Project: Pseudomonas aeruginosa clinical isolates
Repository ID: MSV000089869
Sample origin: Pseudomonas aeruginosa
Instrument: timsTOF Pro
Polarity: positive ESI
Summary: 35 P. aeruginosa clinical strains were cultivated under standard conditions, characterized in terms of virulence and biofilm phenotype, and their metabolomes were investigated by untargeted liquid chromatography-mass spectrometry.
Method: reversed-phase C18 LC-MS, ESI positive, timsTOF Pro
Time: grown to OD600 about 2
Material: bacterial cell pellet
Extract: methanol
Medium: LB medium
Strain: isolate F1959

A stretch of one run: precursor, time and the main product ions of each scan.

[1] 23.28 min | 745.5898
mass: [57.032, 89.059, 158.964, 171.037, 179.071, 189.106, 198.127, 201.109, 242.927, 268.145, 270.142, 273.147, 375.152, 405.199, 717.652, 743.712, 743.734, 745.590]
rel: [4, 4, 12, 3, 3, 3, 3, 5, 4, 3, 3, 4, 3, 5, 4, 4, 5, 100]

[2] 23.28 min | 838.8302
mass: [90.977, 156.955, 158.964, 174.129, 199.132, 226.952, 242.927, 292.928, 294.942, 360.938, 362.929, 393.300, 430.914, 431.919, 496.897, 498.902, 807.551, 825.878]
rel: [100, 7, 20, 11, 5, 93, 5, 15, 9, 5, 43, 6, 29, 9, 5, 8, 6, 7]

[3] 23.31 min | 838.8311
mass: [83.061, 90.977, 156.959, 158.097, 158.965, 165.116, 177.149, 226.952, 265.963, 292.929, 294.940, 332.217, 362.927, 428.903, 430.916, 498.901, 611.897, 836.796]
rel: [5, 91, 10, 5, 21, 5, 5, 100, 5, 5, 18, 5, 29, 5, 17, 6, 5, 6]

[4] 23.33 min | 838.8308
mass: [90.977, 156.955, 158.963, 186.130, 224.939, 226.952, 292.929, 294.940, 313.199, 362.926, 430.915, 498.912]
rel: [100, 6, 15, 5, 4, 73, 5, 11, 4, 33, 21, 6]

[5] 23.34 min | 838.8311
mass: [90.977, 101.070, 102.126, 158.964, 160.968, 174.129, 209.108, 226.952, 294.935, 360.917, 362.926, 364.929, 381.190, 430.917, 448.313, 498.903, 836.561]
rel: [100, 10, 4, 25, 5, 9, 4, 70, 9, 6, 34, 4, 4, 20, 5, 12, 5]

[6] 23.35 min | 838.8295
mass: [90.977, 98.106, 101.073, 108.988, 156.954, 158.963, 174.128, 215.166, 226.952, 245.079, 292.202, 294.940, 305.109, 362.926, 417.196, 430.915, 441.298, 498.900]
rel: [100, 5, 5, 5, 15, 33, 5, 7, 82, 5, 5, 28, 5, 63, 5, 27, 5, 8]

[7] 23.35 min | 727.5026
mass: [90.977, 114.104, 180.110, 190.086, 198.127, 266.081, 283.223, 306.241, 362.924, 425.254, 428.903, 448.299, 465.980, 504.326, 685.432, 725.666, 725.746, 727.503]
rel: [3, 2, 3, 2, 2, 2, 2, 2, 3, 2, 2, 2, 2, 2, 3, 2, 2, 100]

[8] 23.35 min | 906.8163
mass: [90.977, 121.102, 156.953, 158.966, 174.128, 226.952, 227.956, 269.073, 294.938, 362.927, 428.900, 430.913, 431.917, 498.895, 586.426, 708.802, 758.798, 905.110]
rel: [100, 6, 19, 8, 4, 67, 5, 6, 6, 19, 9, 32, 6, 14, 4, 5, 5, 4]

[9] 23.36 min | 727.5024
mass: [59.060, 174.127, 184.983, 191.124, 214.160, 217.039, 226.949, 232.925, 244.180, 301.134, 428.897, 456.938, 476.989, 565.385, 607.245, 674.595, 717.522, 727.504]
rel: [3, 3, 5, 4, 2, 2, 3, 3, 2, 3, 3, 6, 2, 2, 3, 3, 2, 100]

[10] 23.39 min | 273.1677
mass: [91.057, 106.066, 149.015, 186.131, 197.186, 218.095, 238.146, 245.109, 254.251, 259.120, 273.168]
rel: [7, 9, 7, 13, 6, 7, 7, 8, 9, 5, 100]

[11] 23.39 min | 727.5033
mass: [90.978, 142.939, 158.964, 174.129, 184.983, 210.111, 226.952, 235.150, 252.978, 262.132, 399.362, 446.291, 670.468, 684.456, 686.432, 699.470, 725.674, 727.501]
rel: [6, 5, 4, 3, 4, 3, 5, 3, 4, 3, 3, 2, 3, 3, 5, 3, 3, 100]

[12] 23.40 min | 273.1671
mass: [104.992, 176.980, 188.067, 189.115, 273.168]
rel: [11, 8, 5, 6, 100]

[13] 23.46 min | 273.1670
mass: [62.978, 78.033, 151.112, 158.092, 172.988, 176.988, 236.088, 258.144, 273.167]
rel: [6, 12, 8, 9, 15, 11, 7, 7, 100]

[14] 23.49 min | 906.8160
mass: [71.084, 90.977, 156.957, 158.964, 164.985, 174.128, 224.939, 226.951, 239.011, 294.937, 347.159, 362.924, 430.914, 498.906, 838.069, 872.579, 886.597, 904.577]
rel: [6, 100, 6, 25, 7, 12, 7, 39, 5, 12, 6, 15, 33, 17, 6, 9, 5, 5]

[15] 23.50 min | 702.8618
mass: [90.977, 158.965, 226.951, 362.928]
rel: [45, 17, 100, 9]

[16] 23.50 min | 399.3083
mass: [60.044, 62.989, 81.018, 84.087, 91.053, 101.072, 109.099, 128.955, 133.990, 150.089, 165.111, 192.138, 194.113, 319.171, 325.152, 351.186, 397.345, 399.308]
rel: [8, 6, 12, 4, 13, 7, 6, 4, 4, 4, 10, 5, 4, 7, 4, 4, 5, 100]

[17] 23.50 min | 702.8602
mass: [90.977, 158.965, 226.952, 228.957, 362.926, 700.666]
rel: [64, 12, 100, 5, 5, 6]

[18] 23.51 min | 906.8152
mass: [90.977, 130.992, 132.081, 147.065, 156.953, 158.964, 160.116, 198.129, 224.941, 226.952, 229.969, 275.142, 292.929, 362.927, 420.220, 430.912, 498.903, 904.285]
rel: [100, 7, 7, 5, 15, 31, 5, 5, 7, 44, 5, 6, 11, 42, 5, 33, 20, 7]

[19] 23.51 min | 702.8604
mass: [90.976, 158.965, 226.952, 227.954, 294.940, 362.925]
rel: [39, 12, 100, 10, 7, 12]

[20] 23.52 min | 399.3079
mass: [80.976, 81.017, 90.979, 94.025, 136.075, 150.088, 158.966, 165.110, 184.063, 208.130, 210.111, 236.131, 246.236, 282.134, 361.231, 367.179, 386.157, 399.308]
rel: [3, 12, 8, 6, 6, 6, 5, 9, 4, 4, 5, 3, 5, 4, 7, 5, 3, 100]

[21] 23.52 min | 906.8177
mass: [69.044, 90.976, 132.988, 147.069, 156.954, 158.966, 159.136, 164.987, 190.123, 226.952, 292.934, 297.993, 362.927, 430.914, 498.902, 518.293, 566.894, 904.606]
rel: [11, 100, 7, 9, 13, 27, 7, 8, 8, 57, 8, 7, 33, 34, 17, 8, 8, 8]

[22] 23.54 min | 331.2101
mass: [90.981, 98.987, 128.951, 157.092, 158.097, 168.081, 210.125, 258.128, 260.132, 263.126, 297.134, 300.161, 301.169, 315.183, 331.212]
rel: [6, 7, 6, 15, 10, 11, 6, 5, 9, 6, 4, 4, 10, 8, 100]

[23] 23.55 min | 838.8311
mass: [90.976, 98.094, 156.953, 158.948, 158.964, 174.128, 226.952, 227.954, 294.940, 362.926, 430.914, 836.886]
rel: [100, 8, 4, 5, 36, 7, 70, 6, 16, 26, 24, 4]

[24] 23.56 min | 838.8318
mass: [73.065, 90.976, 156.953, 158.963, 226.952, 292.927, 294.938, 362.929, 363.930, 430.915, 498.902]
rel: [5, 100, 8, 11, 80, 6, 11, 30, 5, 25, 7]

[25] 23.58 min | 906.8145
mass: [90.977, 104.995, 156.956, 158.965, 161.120, 194.115, 224.937, 226.952, 227.949, 292.934, 294.941, 295.951, 298.023, 362.927, 396.209, 430.914, 498.898, 574.386]
rel: [100, 6, 19, 9, 6, 6, 8, 79, 7, 9, 6, 8, 6, 47, 7, 34, 9, 7]

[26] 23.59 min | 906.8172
mass: [90.977, 101.069, 158.963, 159.970, 174.135, 224.941, 226.951, 227.021, 292.929, 294.937, 362.928, 376.203, 425.359, 430.915, 430.934, 431.920, 514.397, 634.878]
rel: [100, 7, 21, 5, 6, 5, 73, 5, 6, 14, 25, 5, 8, 25, 8, 5, 6, 6]

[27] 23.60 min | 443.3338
mass: [59.060, 60.043, 132.082, 135.104, 175.135, 182.095, 189.100, 197.102, 377.258, 386.287, 386.376, 402.293, 427.323, 443.336]
rel: [5, 5, 4, 4, 3, 4, 3, 5, 2, 5, 3, 2, 5, 100]

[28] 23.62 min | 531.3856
mass: [90.976, 117.061, 174.133, 208.114, 248.143, 250.157, 271.119, 306.222, 327.226, 332.237, 432.369, 435.376, 446.376, 462.271, 462.313, 489.397, 529.440, 531.387]
rel: [16, 5, 6, 7, 8, 7, 5, 6, 6, 6, 5, 5, 6, 5, 6, 5, 5, 100]

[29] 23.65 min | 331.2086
mass: [55.054, 98.985, 107.084, 112.125, 132.088, 144.082, 156.956, 158.099, 166.100, 219.097, 261.151, 285.141, 299.154, 300.164, 301.173, 315.191, 316.208, 331.211]
rel: [9, 9, 8, 11, 8, 10, 4, 14, 4, 7, 7, 4, 5, 4, 16, 4, 8, 100]

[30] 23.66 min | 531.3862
mass: [85.009, 90.976, 106.063, 122.925, 145.084, 149.121, 157.087, 158.964, 201.145, 212.147, 240.185, 259.241, 332.241, 378.313, 389.258, 432.268, 529.458, 531.388]
rel: [6, 14, 7, 4, 10, 5, 7, 22, 6, 7, 5, 4, 6, 6, 5, 6, 7, 100]
